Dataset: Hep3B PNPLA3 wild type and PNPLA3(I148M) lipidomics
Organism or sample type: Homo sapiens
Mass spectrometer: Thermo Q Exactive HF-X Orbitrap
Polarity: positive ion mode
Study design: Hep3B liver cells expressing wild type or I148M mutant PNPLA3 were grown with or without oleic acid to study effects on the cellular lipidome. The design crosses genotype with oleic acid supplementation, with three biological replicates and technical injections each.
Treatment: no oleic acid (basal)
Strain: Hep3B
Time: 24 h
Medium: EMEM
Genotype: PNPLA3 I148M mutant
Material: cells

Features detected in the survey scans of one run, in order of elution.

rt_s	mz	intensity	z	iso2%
1325	803.6677	1.4e6	1	-
1325	734.6800	1.3e6	1	-
1325	1826.7135	1.3e6	1	-
1325	504.0407	8.8e5	-	-
1325	825.7233	5.7e5	1	-
1325	716.5519	5.6e5	-	-
1326	635.5967	5.3e6	1	9
1326	964.8892	5.1e6	1	30
1326	607.5657	5.0e6	1	9
1326	579.5346	3.5e6	1	-
1326	929.7925	3.4e6	1	32
1326	1799.6961	1.2e6	1	-
1326	900.9093	1.1e6	-	-
1326	916.9225	1.0e6	-	-
1326	719.6491	1.0e6	-	-
1326	565.5664	1.0e6	-	-
1326	760.5831	8.1e5	-	-
1326	901.9000	7.3e5	-	-
1326	549.4864	5.8e5	-	-
1326	527.4343	4.9e5	-	-
1326	227.2115	4.7e5	-	-
1327	1283.2314	9.4e5	1	-
1327	1547.4644	9.0e5	1	-
1327	760.6943	8.0e5	-	-
1327	1022.9123	7.7e5	1	-
1328	1000.9278	6.5e6	1	26
1328	656.6338	1.2e6	1	-
1328	717.6129	1.0e6	1	-
1328	748.6968	9.8e5	1	-
1328	876.8006	8.0e5	1	-
1328	663.6390	7.9e5	1	-
1328	878.8132	6.4e5	1	-
1328	824.7699	5.3e5	-	-
1328	1295.2343	5.1e6	1	49
1328	1933.8352	8.8e5	1	-
1328	1300.1862	7.6e5	1	-
1329	979.8649	1.2e6	1	39
1329	1024.9256	7.3e5	1	-
1330	1361.2811	1.2e6	1	-
1330	1030.9368	5.6e5	1	-
1331	1004.9224	6.2e5	1	-
1332	953.8507	1.3e6	1	26
1333	1090.9729	7.6e5	1	28
1334	338.3415	1.3e6	-	-
1334	786.7118	7.2e5	1	-
1334	998.9110	6.9e5	1	-
1334	969.8909	4.9e5	1	-
1335	273.1846	1.0e6	-	-
1335	493.4788	4.7e5	-	-
1335	1380.2470	4.2e6	1	56
1335	1047.9828	4.0e6	1	32
1335	1349.2821	3.8e6	1	55
1335	287.2732	1.6e6	1	-
1335	215.1794	1.4e6	-	-
1335	752.6912	1.2e6	1	-
1335	247.2418	9.9e5	-	-
1335	679.6364	9.8e5	1	-
1335	201.1638	8.6e5	-	-
1335	628.4993	8.4e5	-	-
1335	717.5943	7.0e5	-	-
1335	1396.2293	6.8e5	1	59
1335	261.2575	6.5e5	-	-
1335	918.8841	6.2e5	1	-
1335	942.8844	5.2e5	-	-
1336	243.2108	2.5e6	1	-
1336	1358.2712	2.3e6	1	67
1336	257.2263	1.9e6	-	-
1336	259.2419	1.6e6	-	-
1336	203.1794	1.0e6	-	-
1336	233.2263	9.0e5	-	-
1336	273.2574	8.8e5	-	-
1336	217.1951	8.2e5	-	-
1336	367.2844	8.0e5	-	-
1336	371.4356	7.7e5	-	-
1336	219.2105	7.4e5	-	-
1336	509.4748	6.9e5	-	-
1337	1401.3132	4.2e6	1	69
1338	722.6808	4.7e6	1	25
1338	892.8690	3.4e6	1	20
1338	619.6022	7.4e5	1	-
1339	1036.9266	2.2e6	1	-
1339	1064.9575	2.2e6	1	38
1339	1019.8974	8.1e5	1	-
1339	927.8350	6.5e5	-	-
1340	593.5870	1.7e6	1	-
1340	1044.9532	1.3e6	1	-
1340	1453.3442	1.1e6	1	55
1340	753.6519	6.9e5	1	-
1341	1038.9413	4.4e6	1	37
1341	993.8824	3.5e6	1	28
1341	866.8530	3.2e6	1	24
1341	1009.8560	1.1e6	1	-
1341	715.6615	4.8e5	-	-
1342	779.6675	1.9e6	1	-
1342	350.3262	4.8e5	-	-
1343	795.6405	6.4e5	-	-
1343	661.6124	5.6e5	1	-
1343	481.4433	5.2e5	-	-
1343	746.6581	3.8e6	1	-
1343	259.2418	1.8e6	1	-
